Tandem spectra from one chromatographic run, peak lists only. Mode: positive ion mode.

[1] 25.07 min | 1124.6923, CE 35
[863.4613, 3]
[864.5714, 2]
[898.5686, 1]
[899.5383, 1]
[994.6110, 7]
[995.5984, 7]
[1037.6774, 4]
[1038.6632, 4]
[1062.6748, 2]
[1065.6228, 97]
[1066.6207, 100]
[1067.6592, 2]
[1095.6252, 4]
[1096.6165, 4]
[1105.6697, 21]
[1106.6318, 23]

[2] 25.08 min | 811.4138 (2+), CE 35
[666.2064, 16]
[666.9700, 4]
[679.6198, 6]
[680.2504, 47]
[681.0654, 10]
[722.7039, 12]
[723.5597, 3]
[728.3311, 4]
[736.6442, 100]
[737.4848, 25]
[788.2146, 25]
[789.0427, 5]
[793.4073, 6]
[794.1719, 5]
[801.7257, 4]
[1065.5338, 6]
[1066.4940, 7]
[1164.4999, 12]
[1165.5831, 15]
[1166.5637, 4]
[1221.6019, 6]
[1222.6349, 6]

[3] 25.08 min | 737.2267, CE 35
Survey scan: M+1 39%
[207.1693, 14]
[291.0369, 2]
[315.2406, 1]
[351.0669, 12]
[369.0529, 100]
[421.1158, 1]
[574.8729, 2]
[718.5613, 1]

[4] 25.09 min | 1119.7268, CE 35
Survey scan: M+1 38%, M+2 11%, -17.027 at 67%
[440.0015, 62]
[525.0233, 12]
[673.1481, 100]
[748.3094, 15]
[768.0515, 33]
[777.7476, 25]
[810.4598, 66]
[876.4541, 30]
[895.1984, 29]
[925.4153, 33]
[983.1908, 15]
[992.6886, 83]
[1021.3650, 42]
[1049.6375, 45]
[1083.2959, 63]
[1086.5150, 70]
[1101.3353, 76]

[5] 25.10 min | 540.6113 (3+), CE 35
[188.3532, 10]
[195.1471, 14]
[214.7096, 11]
[239.2112, 13]
[343.2037, 15]
[344.0369, 25]
[419.5790, 23]
[453.0646, 100]
[470.2996, 29]
[481.6098, 15]
[483.5331, 28]
[511.9777, 30]
[517.2831, 11]
[519.0621, 21]
[522.3036, 62]
[524.4552, 41]
[526.1489, 17]
[627.4296, 18]
[679.5700, 41]
[695.1173, 27]
[736.6437, 15]
[812.6157, 22]

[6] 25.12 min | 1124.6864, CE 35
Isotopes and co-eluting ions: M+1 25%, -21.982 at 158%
[863.4358, 2]
[864.4832, 2]
[898.6044, 1]
[899.6278, 1]
[948.7242, 1]
[994.6130, 6]
[995.6970, 7]
[1022.6508, 1]
[1037.6873, 3]
[1038.6477, 4]
[1062.7769, 2]
[1065.6919, 91]
[1066.6345, 100]
[1095.6630, 4]
[1096.6410, 3]
[1105.6858, 23]
[1106.6512, 25]

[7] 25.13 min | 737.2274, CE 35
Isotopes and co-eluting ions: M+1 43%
[207.1276, 14]
[291.0901, 2]
[351.1350, 15]
[368.9907, 100]
[574.8271, 1]

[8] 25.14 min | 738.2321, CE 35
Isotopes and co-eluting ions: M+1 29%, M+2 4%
[207.0717, 10]
[208.1022, 9]
[304.1017, 2]
[351.0322, 9]
[352.0989, 20]
[369.0602, 100]
[370.1196, 92]
[404.0660, 2]
[418.0928, 2]
[424.3790, 2]
[464.0811, 2]
[575.7358, 2]
[584.0574, 2]
[609.4692, 1]
[656.7372, 4]
[702.1107, 2]
[720.4644, 4]

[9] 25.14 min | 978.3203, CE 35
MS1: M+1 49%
[369.1783, 26]
[396.2272, 53]
[445.0566, 15]
[446.2535, 15]
[452.8671, 12]
[541.2758, 21]
[559.3554, 21]
[566.9299, 38]
[729.6122, 17]
[736.6320, 100]
[737.2402, 25]
[758.7819, 37]
[784.6039, 20]
[813.6706, 37]
[815.2764, 16]
[855.1561, 38]
[889.3755, 12]
[896.6396, 27]
[904.4827, 41]
[930.9017, 42]
[933.5073, 13]
[959.2004, 12]

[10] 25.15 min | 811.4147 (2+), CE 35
[439.2211, 4]
[666.1259, 17]
[679.9068, 43]
[680.5313, 41]
[722.7491, 17]
[727.7958, 7]
[728.6572, 4]
[736.2836, 79]
[737.1567, 100]
[788.1813, 26]
[788.9838, 8]
[793.2431, 11]
[793.9747, 5]
[801.6959, 8]
[994.4774, 7]
[1065.5002, 10]
[1066.5737, 6]
[1164.5435, 23]
[1165.6044, 18]
[1166.6332, 4]
[1221.6292, 9]
[1222.5997, 9]

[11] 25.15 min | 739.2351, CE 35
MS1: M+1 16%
[207.1715, 33]
[208.0293, 9]
[246.2227, 3]
[263.1061, 2]
[269.1601, 3]
[290.9069, 5]
[333.3040, 3]
[351.6519, 6]
[353.1293, 5]
[369.1261, 80]
[370.0752, 100]
[371.0811, 97]
[431.7093, 13]
[442.1548, 2]
[527.4046, 3]
[576.9507, 6]
[585.2698, 4]
[592.3791, 7]
[597.6436, 3]
[626.3951, 7]
[641.4420, 6]
[703.5286, 3]

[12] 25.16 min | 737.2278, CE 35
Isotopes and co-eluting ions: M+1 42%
[207.1980, 13]
[263.1893, 1]
[291.1656, 2]
[333.0628, 1]
[351.1075, 14]
[369.0284, 100]
[574.8528, 2]

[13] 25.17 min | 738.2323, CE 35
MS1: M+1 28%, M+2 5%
[207.0813, 19]
[208.1548, 6]
[257.9684, 1]
[258.9622, 1]
[292.1230, 1]
[333.0668, 1]
[351.0313, 13]
[352.1656, 10]
[355.0583, 1]
[369.0960, 93]
[370.0148, 100]
[421.2477, 1]
[422.0465, 1]
[575.8910, 3]

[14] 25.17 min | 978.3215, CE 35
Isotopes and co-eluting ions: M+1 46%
[360.4284, 10]
[368.9919, 72]
[412.3093, 10]
[461.5389, 11]
[542.0707, 22]
[601.3355, 5]
[656.5474, 21]
[689.0012, 5]
[736.9573, 100]
[757.9414, 14]
[765.4993, 4]
[766.8558, 17]
[775.5705, 9]
[780.1055, 11]
[879.7021, 8]
[883.8415, 21]
[890.5899, 19]
[946.8063, 21]
[949.5468, 11]
[959.4261, 17]

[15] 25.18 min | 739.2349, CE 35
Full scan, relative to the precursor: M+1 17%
[207.1113, 24]
[208.1562, 18]
[209.0277, 4]
[247.2755, 2]
[278.1421, 3]
[286.9714, 3]
[351.1389, 4]
[352.1953, 14]
[353.0631, 16]
[369.0922, 100]
[370.0861, 94]
[371.1646, 83]
[413.2431, 2]
[423.2557, 3]
[592.5535, 3]
[597.3624, 2]
[603.0534, 3]
[642.3550, 8]
[665.2454, 8]
[712.9131, 3]
[713.5261, 6]
[723.4450, 4]

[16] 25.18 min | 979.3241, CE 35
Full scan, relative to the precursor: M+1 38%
[369.1755, 16]
[369.8293, 26]
[416.3790, 25]
[460.4466, 20]
[479.3066, 8]
[519.0351, 17]
[570.6286, 18]
[618.3957, 5]
[725.6934, 31]
[763.3623, 36]
[816.2379, 9]
[817.5148, 35]
[821.4767, 17]
[943.0615, 35]
[946.6882, 14]
[949.9861, 80]
[950.6695, 22]
[960.2476, 11]
[963.9288, 100]

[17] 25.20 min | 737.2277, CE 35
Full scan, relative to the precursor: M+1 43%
[207.0692, 13]
[225.1207, 1]
[291.1802, 1]
[351.1233, 15]
[369.0940, 100]
[574.7429, 1]

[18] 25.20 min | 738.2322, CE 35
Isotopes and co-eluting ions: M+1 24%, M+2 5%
[206.2390, 1]
[207.1400, 18]
[208.1138, 7]
[235.0695, 2]
[263.1570, 3]
[290.9605, 6]
[303.3564, 1]
[315.2822, 3]
[350.9842, 11]
[352.1729, 14]
[352.9859, 2]
[369.0308, 78]
[370.1373, 100]
[413.8901, 1]
[422.0817, 1]
[439.9486, 2]
[566.3135, 2]
[583.2593, 1]

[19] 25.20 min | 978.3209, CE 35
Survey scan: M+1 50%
[369.0558, 26]
[550.3435, 29]
[554.7779, 5]
[609.8430, 12]
[671.2649, 17]
[676.3458, 11]
[699.3691, 4]
[736.7383, 100]
[752.6820, 5]
[798.3765, 9]
[804.6480, 19]
[845.9562, 17]
[866.0845, 24]
[913.3527, 15]
[918.9239, 20]
[923.9481, 57]
[934.2015, 9]
[960.5405, 94]

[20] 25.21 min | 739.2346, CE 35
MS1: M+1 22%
[207.2092, 14]
[208.0802, 14]
[209.0665, 2]
[225.9333, 2]
[248.1381, 2]
[263.0642, 3]
[291.0052, 2]
[333.2013, 3]
[351.1270, 10]
[353.3165, 13]
[369.2349, 100]
[370.1890, 92]
[371.1770, 57]
[382.2569, 3]
[422.2131, 3]
[520.3480, 2]
[527.2460, 2]
[577.1412, 2]
[649.1091, 2]
[702.9222, 4]
[720.7471, 3]
[721.5414, 5]

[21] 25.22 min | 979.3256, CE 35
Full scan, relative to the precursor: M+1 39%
[351.2827, 59]
[370.2631, 42]
[550.4305, 73]
[652.4349, 18]
[703.7598, 100]
[737.8714, 35]
[761.0286, 61]
[813.6378, 9]
[814.4942, 24]
[817.3975, 48]
[825.3024, 24]
[848.0139, 20]
[849.4037, 14]
[881.3328, 47]
[899.9409, 9]
[903.2852, 37]
[914.9622, 17]
[947.6840, 33]
[961.6518, 38]

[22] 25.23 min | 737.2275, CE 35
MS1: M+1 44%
[207.1085, 11]
[263.1309, 1]
[291.1506, 1]
[303.1102, 1]
[351.1155, 13]
[369.0014, 100]
[403.0770, 1]
[565.2563, 1]

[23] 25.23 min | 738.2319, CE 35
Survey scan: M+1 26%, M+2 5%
[207.0928, 12]
[208.1354, 11]
[215.1155, 1]
[225.0046, 1]
[264.2649, 1]
[288.0890, 1]
[291.3141, 2]
[303.2675, 3]
[304.2796, 1]
[333.1384, 1]
[351.0868, 12]
[352.1144, 10]
[369.0897, 100]
[370.0770, 84]
[370.7675, 1]
[404.2885, 2]
[565.9370, 3]
[575.5740, 4]
[591.4904, 1]
[684.2099, 2]

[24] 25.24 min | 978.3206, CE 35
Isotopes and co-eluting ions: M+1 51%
[351.0472, 28]
[369.1247, 21]
[395.3574, 51]
[396.8627, 26]
[413.1036, 20]
[491.7528, 30]
[540.7553, 48]
[671.2974, 43]
[681.5004, 29]
[687.3214, 29]
[712.1754, 50]
[727.1335, 47]
[736.8272, 64]
[744.8651, 88]
[779.3748, 35]
[849.0870, 39]
[909.7836, 36]
[914.2402, 48]
[918.2543, 34]
[928.2707, 100]
[941.5974, 49]
[942.6413, 70]

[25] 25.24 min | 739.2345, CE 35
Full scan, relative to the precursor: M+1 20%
[208.1739, 10]
[209.0302, 2]
[283.2353, 2]
[291.3650, 4]
[317.8558, 4]
[322.2189, 5]
[351.7144, 4]
[352.3583, 2]
[353.0606, 3]
[369.1476, 78]
[370.0989, 74]
[371.1345, 100]
[427.2595, 5]
[510.8939, 6]
[577.4070, 16]
[592.6507, 8]
[602.5998, 6]
[610.4858, 3]
[641.4813, 6]
[659.4468, 2]
[715.0583, 2]
[721.3297, 5]

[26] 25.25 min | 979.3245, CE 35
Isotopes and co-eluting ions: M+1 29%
[369.1953, 28]
[592.8732, 25]
[606.4680, 32]
[655.2632, 19]
[696.2479, 21]
[737.1776, 22]
[737.7807, 14]
[816.3877, 29]
[859.0085, 40]
[886.6166, 6]
[946.0433, 23]
[960.3758, 100]
[961.6768, 28]

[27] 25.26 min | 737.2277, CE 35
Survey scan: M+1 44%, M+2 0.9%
[207.1343, 11]
[291.0527, 1]
[351.1193, 14]
[369.0717, 100]
[574.9725, 1]

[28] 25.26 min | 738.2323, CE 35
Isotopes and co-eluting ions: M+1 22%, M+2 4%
[207.1832, 11]
[208.1196, 7]
[237.1446, 2]
[261.7958, 1]
[316.1169, 1]
[351.1421, 13]
[352.0777, 12]
[369.0901, 74]
[370.1257, 100]
[415.9561, 1]
[576.2537, 4]
[701.9917, 3]
[715.5981, 2]

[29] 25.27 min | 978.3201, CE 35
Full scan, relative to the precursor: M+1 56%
[369.1978, 42]
[433.9851, 9]
[448.3982, 17]
[500.0738, 10]
[551.2298, 7]
[669.5735, 13]
[737.1360, 100]
[798.3364, 12]
[802.5253, 30]
[815.5361, 12]
[848.7220, 25]
[869.6675, 20]
[879.5667, 11]
[880.4060, 27]
[914.6090, 17]

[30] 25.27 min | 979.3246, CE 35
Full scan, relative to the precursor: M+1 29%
[314.9671, 36]
[437.0261, 15]
[454.2207, 33]
[474.8467, 35]
[593.1876, 26]
[596.7346, 32]
[655.4361, 15]
[675.3760, 46]
[677.6780, 40]
[737.4531, 34]
[746.3595, 9]
[750.4639, 19]
[755.4580, 9]
[793.6586, 73]
[814.0919, 38]
[827.4668, 20]
[849.3046, 67]
[866.7485, 10]
[911.2430, 11]
[915.3137, 35]
[919.7461, 100]
[961.4518, 23]

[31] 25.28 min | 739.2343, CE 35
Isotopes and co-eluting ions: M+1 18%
[207.0842, 17]
[209.1579, 3]
[236.1637, 4]
[290.7360, 4]
[315.3466, 4]
[332.2045, 3]
[333.1461, 5]
[350.8337, 7]
[352.1814, 31]
[369.1793, 100]
[370.1831, 84]
[371.1581, 97]
[400.4064, 3]
[409.9380, 4]
[429.6646, 8]
[573.9828, 4]
[576.9375, 4]
[597.6484, 4]
[619.4915, 5]
[703.1696, 4]
[705.6328, 11]
[721.0533, 6]

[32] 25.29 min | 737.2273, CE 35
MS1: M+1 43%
[207.0730, 11]
[291.1215, 1]
[332.9929, 1]
[351.1293, 12]
[369.1229, 100]
[565.1987, 1]
[575.0245, 2]

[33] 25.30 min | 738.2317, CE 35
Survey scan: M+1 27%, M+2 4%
[207.1853, 12]
[208.1916, 6]
[351.0506, 7]
[352.2177, 11]
[369.0685, 100]
[370.0931, 87]
[522.1046, 1]
[566.0372, 1]
[624.9156, 2]
[667.4800, 1]
[681.4256, 3]
[688.3119, 1]
[720.1142, 6]

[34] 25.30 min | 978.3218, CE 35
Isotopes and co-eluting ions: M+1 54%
[339.2250, 20]
[397.0377, 18]
[456.2454, 12]
[462.2891, 11]
[549.2113, 38]
[659.7323, 14]
[708.3878, 21]
[736.9116, 59]
[798.5961, 11]
[815.3221, 42]
[832.4563, 18]
[837.4442, 81]
[848.9040, 10]
[873.6840, 15]
[914.3594, 100]
[929.1289, 58]
[933.1037, 15]
[935.1611, 22]
[944.1954, 38]
[949.5778, 24]
[951.2516, 12]
[960.9915, 47]

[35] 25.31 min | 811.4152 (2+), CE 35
[456.2576, 3]
[666.0855, 13]
[680.0782, 41]
[680.9105, 13]
[722.6994, 15]
[727.6888, 5]
[736.6328, 100]
[737.6532, 18]
[788.1329, 15]
[789.1349, 3]
[793.2437, 7]
[794.1359, 3]
[801.7762, 4]
[994.5075, 4]
[995.4909, 3]
[1065.4706, 6]
[1066.5154, 5]
[1164.5558, 14]
[1165.5453, 11]
[1166.6399, 2]
[1221.5869, 7]
[1222.6840, 5]

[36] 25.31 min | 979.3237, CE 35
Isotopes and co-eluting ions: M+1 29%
[484.7004, 14]
[507.2573, 32]
[516.5143, 24]
[540.2732, 47]
[556.3942, 41]
[674.4037, 8]
[704.2504, 52]
[705.5173, 28]
[796.9597, 18]
[798.9235, 47]
[816.5124, 100]
[831.2320, 24]
[847.7360, 22]
[850.3292, 14]
[923.1154, 22]
[925.3885, 46]
[960.3608, 53]
[961.4080, 75]

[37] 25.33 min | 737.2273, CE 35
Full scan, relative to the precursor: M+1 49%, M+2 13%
[207.0883, 14]
[333.1797, 1]
[351.1657, 14]
[369.0634, 100]
[574.7751, 1]

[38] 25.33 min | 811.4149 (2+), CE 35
[665.8127, 9]
[666.5760, 7]
[680.1251, 48]
[680.9025, 8]
[722.6660, 11]
[727.6964, 4]
[736.6347, 100]
[737.4712, 22]
[788.2324, 18]
[789.0363, 5]
[793.1601, 5]
[793.9247, 4]
[801.8350, 6]
[994.4655, 4]
[995.4895, 3]
[1065.5509, 7]
[1066.5289, 4]
[1164.6013, 16]
[1165.5942, 12]
[1166.6688, 3]
[1221.5548, 5]
[1222.5767, 4]

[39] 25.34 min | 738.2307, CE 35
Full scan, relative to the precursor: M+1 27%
[207.0407, 19]
[208.1104, 6]
[291.3586, 2]
[333.3444, 2]
[351.1596, 7]
[352.1033, 8]
[356.3631, 1]
[369.0836, 100]
[370.1712, 66]
[404.0927, 2]
[421.4604, 2]
[454.2127, 1]
[575.5931, 5]
[576.2357, 3]
[597.4589, 2]
[609.4766, 2]
[652.1188, 1]
[663.8329, 1]
[672.2630, 2]
[680.9236, 3]
[719.7619, 3]
[720.6041, 1]

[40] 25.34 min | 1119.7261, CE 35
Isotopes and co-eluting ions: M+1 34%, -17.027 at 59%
[515.2552, 65]
[658.3298, 25]
[722.4996, 60]
[745.4443, 60]
[769.5852, 93]
[895.3713, 84]
[957.7048, 40]
[973.2072, 23]
[988.3208, 77]
[990.4624, 87]
[1060.3752, 100]
[1070.5562, 65]
[1101.1008, 61]

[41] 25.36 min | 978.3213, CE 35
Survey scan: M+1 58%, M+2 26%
[575.6912, 50]
[627.5975, 50]
[669.2560, 34]
[673.0490, 20]
[696.3229, 59]
[717.6229, 43]
[789.8936, 100]
[816.8658, 74]
[832.4661, 47]
[849.5305, 18]
[927.5806, 70]
[934.3155, 32]
[950.0076, 14]
[958.9545, 18]
[960.4190, 64]

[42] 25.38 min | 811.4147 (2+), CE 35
[666.1130, 13]
[679.8140, 24]
[680.5374, 31]
[722.6645, 12]
[723.4163, 3]
[728.0339, 6]
[736.6133, 100]
[737.5606, 24]
[788.1398, 18]
[789.0077, 7]
[793.2302, 7]
[794.1253, 5]
[801.6987, 7]
[994.4221, 3]
[995.4512, 2]
[1065.4945, 7]
[1066.4900, 5]
[1164.5216, 18]
[1165.6177, 12]
[1166.6183, 3]
[1221.6504, 6]
[1222.6675, 6]

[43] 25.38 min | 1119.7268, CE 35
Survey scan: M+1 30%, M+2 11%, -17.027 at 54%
[519.4705, 22]
[622.3632, 14]
[649.3453, 27]
[729.4916, 14]
[751.2672, 14]
[799.9731, 11]
[810.2640, 16]
[833.5258, 8]
[851.0367, 79]
[860.2040, 19]
[895.4779, 100]
[925.0223, 45]
[958.2706, 13]
[992.7244, 49]
[1039.6616, 93]
[1041.5376, 7]
[1101.5095, 53]

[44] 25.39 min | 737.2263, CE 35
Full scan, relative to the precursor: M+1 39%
[207.1625, 11]
[235.1367, 1]
[291.2635, 2]
[351.0490, 9]
[369.0970, 100]
[574.5353, 1]
[575.1998, 1]
[680.0342, 2]
[701.1678, 1]
[719.3736, 1]

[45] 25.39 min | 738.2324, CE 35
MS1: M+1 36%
[206.9918, 16]
[208.0925, 5]
[219.2045, 2]
[316.1273, 2]
[351.0898, 15]
[352.0334, 6]
[369.0095, 88]
[370.0630, 100]
[469.3764, 3]
[510.0854, 3]
[522.4050, 2]
[528.1098, 3]
[574.9724, 4]
[583.5690, 3]
[597.5000, 12]
[608.5717, 2]
[648.2070, 2]
[680.9141, 13]
[681.8216, 3]
[719.3626, 9]
[720.2131, 5]
[724.3685, 5]

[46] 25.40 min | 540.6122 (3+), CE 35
[293.1157, 12]
[303.2007, 100]
[310.1102, 15]
[324.1151, 42]
[335.0358, 35]
[375.9760, 86]
[377.8990, 19]
[401.3289, 13]
[411.1631, 21]
[417.0876, 22]
[423.2137, 21]
[459.3174, 27]
[475.4889, 52]
[496.9481, 65]
[502.1959, 31]
[511.4272, 66]
[513.5495, 23]
[522.5370, 12]
[585.6397, 45]
[627.2522, 61]
[736.2431, 83]
[868.6390, 39]

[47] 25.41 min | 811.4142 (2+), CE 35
[308.2907, 5]
[666.1462, 21]
[680.0792, 77]
[680.9915, 14]
[722.6248, 21]
[723.5201, 6]
[728.1668, 7]
[736.3767, 100]
[737.0806, 93]
[788.0865, 29]
[789.0573, 5]
[793.1802, 11]
[794.0087, 9]
[801.7505, 9]
[994.4006, 5]
[1065.4584, 11]
[1066.4817, 8]
[1164.4939, 24]
[1165.6492, 21]
[1166.6116, 4]
[1221.4905, 9]
[1222.5520, 7]

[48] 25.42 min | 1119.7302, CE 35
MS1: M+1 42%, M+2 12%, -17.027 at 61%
[502.2268, 30]
[570.2181, 28]
[722.3081, 36]
[776.9110, 98]
[811.4546, 44]
[828.1282, 14]
[895.3673, 31]
[953.6974, 54]
[962.0880, 20]
[991.0540, 14]
[997.7146, 13]
[1010.8192, 9]
[1034.6661, 43]
[1049.5227, 89]
[1092.1501, 100]

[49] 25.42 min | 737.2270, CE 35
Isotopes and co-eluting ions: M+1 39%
[207.1773, 18]
[235.2265, 2]
[263.1111, 1]
[276.7488, 1]
[351.2443, 16]
[369.0182, 100]
[498.1742, 2]
[547.2651, 2]
[565.2199, 2]
[574.5933, 3]
[583.0302, 1]
[680.0307, 2]
[719.2647, 1]

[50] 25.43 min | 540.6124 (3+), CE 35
[237.1913, 21]
[309.8485, 16]
[328.4626, 10]
[341.2811, 22]
[376.5604, 10]
[408.0872, 28]
[428.2215, 17]
[452.1683, 25]
[476.4953, 32]
[495.0854, 34]
[496.8860, 23]
[497.4876, 52]
[499.0872, 9]
[504.5531, 13]
[509.6214, 100]
[512.4061, 74]
[523.2283, 74]
[531.4161, 55]
[556.6520, 18]
[585.5522, 17]
[735.7139, 13]
[736.4857, 41]

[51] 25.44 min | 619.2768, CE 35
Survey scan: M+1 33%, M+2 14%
[287.2832, 3]
[452.2029, 32]
[460.1183, 3]
[478.1899, 2]
[496.0026, 4]
[556.9691, 1]
[573.2739, 1]
[575.1878, 100]
[583.1822, 2]
[601.1076, 88]

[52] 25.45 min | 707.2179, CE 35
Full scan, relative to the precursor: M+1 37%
[207.1347, 28]
[261.1679, 1]
[291.1183, 1]
[321.0062, 6]
[339.1261, 61]
[351.0372, 14]
[369.0438, 100]
[544.5538, 2]
[595.4658, 2]
[688.7181, 1]

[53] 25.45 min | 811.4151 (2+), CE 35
[666.1385, 16]
[667.0255, 7]
[679.8047, 20]
[680.4608, 58]
[681.3693, 6]
[722.7608, 15]
[736.4753, 62]
[737.0893, 100]
[788.2442, 21]
[789.0759, 12]
[793.3019, 6]
[794.0892, 9]
[802.1844, 7]
[994.4846, 5]
[995.3784, 7]
[1065.4381, 6]
[1066.4435, 9]
[1164.5811, 14]
[1165.6028, 21]
[1166.5394, 6]
[1221.6294, 5]
[1222.7526, 6]

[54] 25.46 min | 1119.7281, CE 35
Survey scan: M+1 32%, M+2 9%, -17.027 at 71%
[385.1833, 45]
[527.3060, 81]
[546.6199, 16]
[745.3285, 86]
[963.5981, 22]
[993.4563, 100]
[1075.8450, 43]
[1076.6744, 27]
[1086.8977, 59]
[1101.2188, 18]

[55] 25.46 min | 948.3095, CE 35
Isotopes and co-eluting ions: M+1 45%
[485.3737, 11]
[576.3113, 16]
[592.5834, 10]
[716.8934, 35]
[720.8442, 15]
[722.6143, 10]
[739.5112, 11]
[760.3956, 17]
[761.1112, 16]
[768.2138, 16]
[817.3193, 10]
[817.9640, 22]
[828.8926, 22]
[830.3938, 100]
[852.4683, 11]
[857.4385, 25]
[897.8915, 29]
[901.3403, 29]
[906.0323, 75]
[916.6277, 18]
[930.5901, 17]
[931.6425, 17]

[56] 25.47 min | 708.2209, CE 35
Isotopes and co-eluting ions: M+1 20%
[207.0854, 42]
[208.0869, 34]
[261.0043, 4]
[262.1931, 9]
[291.1481, 4]
[321.1776, 15]
[332.9500, 5]
[339.0505, 76]
[340.1438, 62]
[350.9767, 9]
[352.3115, 18]
[368.9435, 100]
[370.0689, 96]
[391.2806, 4]
[595.5225, 49]
[596.3403, 4]
[609.2541, 7]
[613.4399, 4]
[627.4565, 4]
[677.2239, 4]
[678.1850, 4]
[689.5140, 6]

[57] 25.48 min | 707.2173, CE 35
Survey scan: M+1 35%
[207.1388, 26]
[225.1449, 1]
[291.1205, 1]
[321.0764, 7]
[339.0439, 54]
[351.1310, 10]
[369.0386, 100]
[544.9116, 2]
[595.5206, 2]
[671.0626, 1]

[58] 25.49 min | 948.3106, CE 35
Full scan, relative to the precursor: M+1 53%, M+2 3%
[377.1819, 21]
[486.2935, 20]
[513.0308, 8]
[527.4714, 17]
[531.1595, 25]
[561.1133, 40]
[592.2134, 17]
[623.4168, 14]
[631.4091, 26]
[706.4921, 33]
[721.9197, 43]
[722.6146, 59]
[739.4991, 19]
[742.4753, 30]
[749.5777, 76]
[790.8021, 28]
[822.7123, 100]
[850.0833, 15]
[917.2812, 47]
[928.8582, 8]
[930.1556, 34]
[930.9050, 42]

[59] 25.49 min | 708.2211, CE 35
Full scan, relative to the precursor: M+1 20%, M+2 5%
[207.1303, 49]
[208.1456, 14]
[212.1507, 2]
[217.1260, 2]
[255.3184, 2]
[291.1139, 2]
[321.0870, 3]
[322.0197, 2]
[339.0532, 69]
[340.1210, 40]
[351.1698, 8]
[352.0607, 7]
[369.0601, 100]
[370.0846, 61]
[414.3831, 2]
[422.0396, 2]
[545.7669, 3]
[558.5154, 3]
[595.2720, 9]
[596.2866, 2]
[627.3764, 5]
[689.4354, 2]

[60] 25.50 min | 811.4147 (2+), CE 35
[666.1155, 17]
[667.0090, 5]
[679.8373, 25]
[680.4915, 46]
[722.7090, 19]
[723.5002, 4]
[727.6774, 6]
[728.5194, 4]
[736.3398, 61]
[737.0090, 100]
[788.1552, 22]
[789.0154, 10]
[793.5602, 12]
[801.7698, 7]
[994.4167, 5]
[1065.4731, 10]
[1066.5208, 6]
[1164.4938, 18]
[1165.5505, 19]
[1166.6620, 5]
[1221.6555, 6]
[1222.5986, 7]

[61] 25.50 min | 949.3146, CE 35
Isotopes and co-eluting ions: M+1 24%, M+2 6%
[277.6978, 11]
[357.1471, 11]
[401.4896, 25]
[431.4786, 8]
[487.6530, 13]
[502.4165, 17]
[505.4743, 12]
[540.4819, 17]
[561.6265, 14]
[592.4823, 36]
[593.3670, 7]
[706.1557, 20]
[722.5931, 100]
[723.7364, 10]
[739.5217, 93]
[749.6711, 26]
[821.8718, 21]
[852.6187, 12]
[884.5206, 8]
[901.7256, 33]
[930.8109, 46]
[931.6899, 58]

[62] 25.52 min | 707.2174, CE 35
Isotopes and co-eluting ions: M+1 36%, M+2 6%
[207.1533, 34]
[291.1628, 1]
[303.1740, 1]
[321.0543, 8]
[339.0160, 52]
[351.0791, 15]
[368.9763, 100]
[544.7365, 2]
[595.4382, 1]
[671.1404, 1]

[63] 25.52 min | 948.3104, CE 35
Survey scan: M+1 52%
[547.4011, 28]
[558.2446, 23]
[574.4153, 20]
[592.3022, 61]
[624.3814, 65]
[641.2278, 27]
[645.0324, 41]
[653.7310, 12]
[722.3349, 44]
[739.6994, 21]
[741.1746, 38]
[759.8509, 51]
[768.1484, 48]
[783.0132, 23]
[812.0523, 41]
[929.0738, 100]
[930.2621, 79]

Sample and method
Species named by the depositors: Brassica oleracea var. capitata
Instrument: LTQ-FT (Thermo Fisher Scientific)
Sample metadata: organism: Brassica oleracea var. capitata; tissue: leaf; cultivar: Kinkei201gou
Project: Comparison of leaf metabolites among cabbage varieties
